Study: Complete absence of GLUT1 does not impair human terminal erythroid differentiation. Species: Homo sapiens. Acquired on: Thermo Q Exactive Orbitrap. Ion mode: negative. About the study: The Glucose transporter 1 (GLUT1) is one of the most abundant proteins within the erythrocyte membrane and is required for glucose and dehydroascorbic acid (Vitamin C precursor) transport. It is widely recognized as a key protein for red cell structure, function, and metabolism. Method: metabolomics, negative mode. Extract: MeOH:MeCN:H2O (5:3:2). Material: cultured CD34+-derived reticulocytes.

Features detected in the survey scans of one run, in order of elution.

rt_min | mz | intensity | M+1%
2.39 | 763.587 | 9.8e3 | -
2.39 | 688.492 | 8.6e3 | -
2.39 | 427.219 | 8.5e3 | -
2.39 | 117.018 | 7.3e3 | -
2.39 | 869.609 | 7.0e3 | -
2.39 | 179.055 | 6.7e3 | -
2.40 | 313.217 | 7.0e4 | 22
2.40 | 112.039 | 7.1e3 | -
2.41 | 597.529 | 1.2e4 | -
2.41 | 437.291 | 9.3e3 | -
2.41 | 155.107 | 8.9e3 | -
2.41 | 521.219 | 8.8e3 | -
2.41 | 597.368 | 1.7e4 | -
2.41 | 219.175 | 1.6e4 | -
2.41 | 397.332 | 1.4e4 | -
2.41 | 839.436 | 1.2e4 | -
2.41 | 583.513 | 9.5e3 | -
2.41 | 393.312 | 8.9e3 | -
2.41 | 287.994 | 7.7e3 | -
2.41 | 722.512 | 5.9e3 | -
2.41 | 378.276 | 5.4e3 | -
2.42 | 745.503 | 2.9e4 | 47
2.42 | 271.119 | 7.4e3 | -
2.43 | 771.518 | 6.1e4 | 48
2.43 | 575.314 | 4.3e4 | -
2.43 | 697.965 | 3.4e4 | -
2.43 | 339.290 | 3.0e4 | -
2.43 | 543.481 | 2.1e4 | -
2.43 | 487.419 | 8.0e3 | -
2.43 | 910.454 | 6.9e3 | -
2.43 | 539.339 | 6.2e4 | 34
2.43 | 187.097 | 5.6e4 | -
2.43 | 602.334 | 4.6e4 | -
2.43 | 346.144 | 3.1e4 | -
2.43 | 861.549 | 2.5e4 | 69
2.43 | 838.432 | 2.1e4 | -
2.43 | 199.133 | 2.0e4 | -
2.43 | 854.591 | 1.6e4 | -
2.43 | 743.543 | 9.1e3 | -
2.43 | 725.531 | 6.9e3 | -
2.44 | 371.066 | 9.2e3 | -
2.44 | 820.598 | 8.0e3 | -
2.45 | 347.154 | 2.2e4 | -
2.45 | 431.318 | 1.3e4 | -
2.45 | 611.329 | 1.2e4 | -
2.45 | 283.228 | 8.1e3 | -
2.45 | 663.487 | 7.0e3 | -
2.45 | 329.288 | 7.4e4 | -
2.45 | 173.081 | 6.2e4 | -
2.45 | 277.217 | 5.6e4 | 18
2.45 | 403.324 | 4.6e4 | 37
2.45 | 451.290 | 3.8e4 | -
2.45 | 835.533 | 3.3e4 | -
2.45 | 418.343 | 2.7e4 | -
2.45 | 785.670 | 2.4e4 | -
2.45 | 712.988 | 2.4e4 | 69
2.45 | 306.135 | 2.2e4 | -
2.45 | 185.117 | 1.6e4 | -
2.45 | 481.302 | 1.2e4 | -
2.45 | 476.385 | 1.1e4 | -
2.45 | 194.905 | 9.5e3 | -
2.45 | 792.556 | 8.4e3 | -
2.45 | 765.560 | 7.8e3 | -
2.45 | 470.286 | 7.3e3 | -
2.45 | 593.392 | 6.9e3 | -
2.45 | 237.097 | 5.5e3 | -
2.46 | 802.560 | 5.9e4 | -
2.46 | 761.582 | 5.5e4 | 46
2.46 | 790.538 | 3.0e4 | -
2.46 | 580.359 | 2.6e4 | 40
2.46 | 786.672 | 2.1e4 | -
2.46 | 251.201 | 2.1e4 | -
2.46 | 423.270 | 1.7e4 | -
2.46 | 768.552 | 1.6e4 | -
2.46 | 832.607 | 1.3e4 | -
2.46 | 744.140 | 1.1e4 | -
2.46 | 864.448 | 1.1e4 | -
2.46 | 729.625 | 1.0e4 | -
2.46 | 714.508 | 9.3e3 | -
2.46 | 671.949 | 7.1e3 | -
2.46 | 745.556 | 6.8e3 | -
2.46 | 827.521 | 6.0e3 | -
2.47 | 275.238 | 1.9e4 | -
2.47 | 502.294 | 1.2e4 | -
2.47 | 549.383 | 8.0e3 | -
2.47 | 179.055 | 6.8e3 | -
2.48 | 239.201 | 6.9e4 | 18
2.49 | 640.352 | 5.4e4 | 33
2.49 | 195.044 | 1.2e4 | -
2.49 | 198.063 | 1.2e4 | -
2.49 | 227.165 | 6.8e3 | -
2.49 | 211.127 | 5.4e3 | -
2.49 | 250.144 | 3.2e4 | -
2.49 | 397.224 | 1.3e4 | -
2.49 | 239.129 | 9.3e3 | -
2.49 | 141.091 | 7.2e3 | -
2.49 | 257.103 | 7.0e3 | -
2.49 | 152.034 | 7.0e3 | -
2.49 | 845.566 | 6.9e3 | -
2.49 | 289.087 | 6.2e3 | -
